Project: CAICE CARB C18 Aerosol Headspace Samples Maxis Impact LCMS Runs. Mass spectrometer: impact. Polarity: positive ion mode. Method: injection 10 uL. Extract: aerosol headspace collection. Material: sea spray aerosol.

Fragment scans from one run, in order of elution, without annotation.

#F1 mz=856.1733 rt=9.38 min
peaks <- data.frame(mz = c(130.0023, 187.0021, 228.9809, 268.9994, 282.0614, 293.9928, 299.0693, 330.9839, 356.0726, 371.0909, 373.0970, 373.1700, 409.9280, 429.0903, 431.1008, 505.1522, 525.9028, 536.9460, 537.1903, 561.1608, 727.4250, 812.7803),
  intensity = c(521, 521, 416, 635, 458, 999, 427, 552, 583, 427, 416, 521, 562, 468, 572, 510, 448, 468, 427, 468, 468, 541))

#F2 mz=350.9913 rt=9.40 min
peaks <- data.frame(mz = c(99.0447, 104.9924, 106.9961, 142.9411, 151.8123, 171.8898, 184.8866, 184.9897, 185.1818, 185.8944, 186.9096, 186.9955, 187.9960, 189.0253, 189.9752, 208.9873, 219.1055, 225.1187, 269.0001, 270.0097, 298.9046, 349.2017),
  intensity = c(85, 999, 72, 83, 68, 74, 94, 79, 77, 74, 70, 564, 96, 81, 87, 59, 103, 74, 181, 63, 88, 101))

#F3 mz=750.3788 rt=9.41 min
peaks <- data.frame(mz = c(164.0087, 302.2627, 371.9997, 399.9088, 413.2043, 424.9486, 428.8025, 449.2217, 470.3229, 576.3801, 587.5480, 589.5405, 694.3639, 704.9629, 709.3874, 709.4854, 710.3828, 710.4807, 711.3869, 712.3779, 712.3912, 748.4941),
  intensity = c(337, 96, 90, 96, 90, 98, 108, 92, 104, 92, 139, 100, 135, 100, 999, 118, 470, 153, 437, 317, 114, 131))

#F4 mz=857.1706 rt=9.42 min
peaks <- data.frame(mz = c(128.9435, 148.0720, 186.9986, 202.9740, 228.9902, 238.2603, 253.9787, 269.0039, 283.0544, 304.9758, 331.0674, 355.0752, 372.0956, 372.1646, 429.0990, 587.0371, 611.0308, 692.9497, 710.3534, 715.0039, 748.4826, 855.2101),
  intensity = c(138, 145, 229, 154, 138, 129, 129, 151, 129, 160, 132, 138, 148, 132, 135, 141, 141, 135, 141, 129, 154, 999))

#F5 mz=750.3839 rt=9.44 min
peaks <- data.frame(mz = c(120.9595, 121.0974, 142.9599, 185.8967, 186.9965, 257.0428, 257.1194, 344.9890, 418.2154, 421.1526, 444.9577, 663.4322, 670.9263, 695.3174, 695.3673, 705.5244, 709.3820, 710.3775, 711.3818, 712.3785, 713.3757, 748.4898),
  intensity = c(103, 105, 113, 137, 166, 94, 109, 111, 92, 96, 105, 92, 92, 107, 109, 113, 999, 529, 500, 217, 107, 98))

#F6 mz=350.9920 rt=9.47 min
peaks <- data.frame(mz = c(104.9916, 106.0088, 106.9918, 129.9880, 140.9815, 149.8339, 170.1815, 182.8966, 184.8908, 184.9786, 185.8911, 186.9972, 189.0059, 203.0644, 235.0320, 253.0407, 269.0038, 287.9295, 290.1710, 291.1881, 296.9169, 348.2098),
  intensity = c(899, 79, 87, 164, 98, 100, 128, 98, 563, 106, 121, 999, 98, 96, 83, 111, 183, 83, 91, 87, 100, 98))

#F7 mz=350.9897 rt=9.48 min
peaks <- data.frame(mz = c(92.9141, 101.9754, 104.9917, 157.0735, 163.0841, 184.8928, 184.9815, 185.8887, 186.9957, 188.0026, 189.0033, 190.9329, 191.0291, 201.0519, 205.0046, 213.9030, 235.0308, 253.0414, 255.0478, 267.2002, 269.0000, 349.1811),
  intensity = c(119, 117, 988, 100, 82, 360, 78, 91, 999, 85, 175, 93, 89, 80, 95, 82, 191, 82, 100, 89, 358, 106))

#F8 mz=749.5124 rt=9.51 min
peaks <- data.frame(mz = c(151.1441, 164.0048, 167.9786, 382.1476, 388.2830, 421.1729, 421.2291, 440.3182, 474.9747, 486.9765, 591.6619, 609.0515, 614.0232, 669.9845, 706.3733, 709.3868, 710.3899, 710.4923, 711.3826, 712.4856, 746.5525, 747.5126),
  intensity = c(74, 82, 77, 86, 84, 75, 75, 103, 79, 77, 79, 91, 77, 81, 81, 999, 363, 111, 343, 99, 79, 122))

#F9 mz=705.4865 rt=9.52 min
peaks <- data.frame(mz = c(186.9964, 214.9626, 228.9857, 266.8956, 269.0135, 275.0981, 439.2031, 495.2675, 496.2708, 551.3326, 551.3930, 552.3274, 553.3500, 607.3949, 608.3967, 608.4860, 609.4063, 618.9727, 663.4533, 664.4605, 665.4728, 703.4456),
  intensity = c(120, 45, 43, 56, 60, 43, 132, 643, 218, 331, 72, 129, 41, 791, 268, 54, 84, 43, 999, 159, 73, 60))

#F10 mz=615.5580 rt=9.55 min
peaks <- data.frame(mz = c(101.0556, 135.0847, 203.0732, 207.0454, 228.9873, 230.9894, 244.9550, 257.9713, 263.0361, 266.8891, 269.0071, 281.0503, 287.1708, 310.8797, 341.8896, 366.8623, 371.1622, 372.1696, 493.1483, 555.3956, 606.3937, 613.5713),
  intensity = c(569, 556, 620, 569, 620, 759, 759, 569, 620, 658, 544, 582, 582, 531, 569, 683, 999, 658, 556, 645, 556, 594))

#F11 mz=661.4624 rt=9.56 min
peaks <- data.frame(mz = c(152.1135, 175.1040, 186.9954, 228.9821, 229.0169, 268.9972, 314.8860, 329.2458, 351.8258, 363.0025, 412.9369, 439.2099, 447.1034, 483.0124, 483.3927, 495.2681, 496.2644, 551.3123, 583.3753, 608.3832, 659.0901, 659.3505),
  intensity = c(301, 294, 435, 294, 429, 487, 391, 288, 288, 327, 346, 448, 378, 378, 339, 999, 582, 467, 327, 512, 301, 314))

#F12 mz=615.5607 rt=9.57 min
peaks <- data.frame(mz = c(120.9682, 127.1632, 177.1203, 186.9946, 266.8828, 282.3084, 287.0055, 300.3154, 301.0671, 312.3398, 356.2260, 371.1903, 385.2164, 390.8847, 438.9416, 495.3271, 531.3865, 567.5569, 575.3722, 588.2413, 595.4982, 598.0340),
  intensity = c(414, 414, 515, 999, 535, 424, 404, 404, 474, 454, 444, 434, 414, 424, 444, 535, 555, 394, 424, 464, 404, 424))
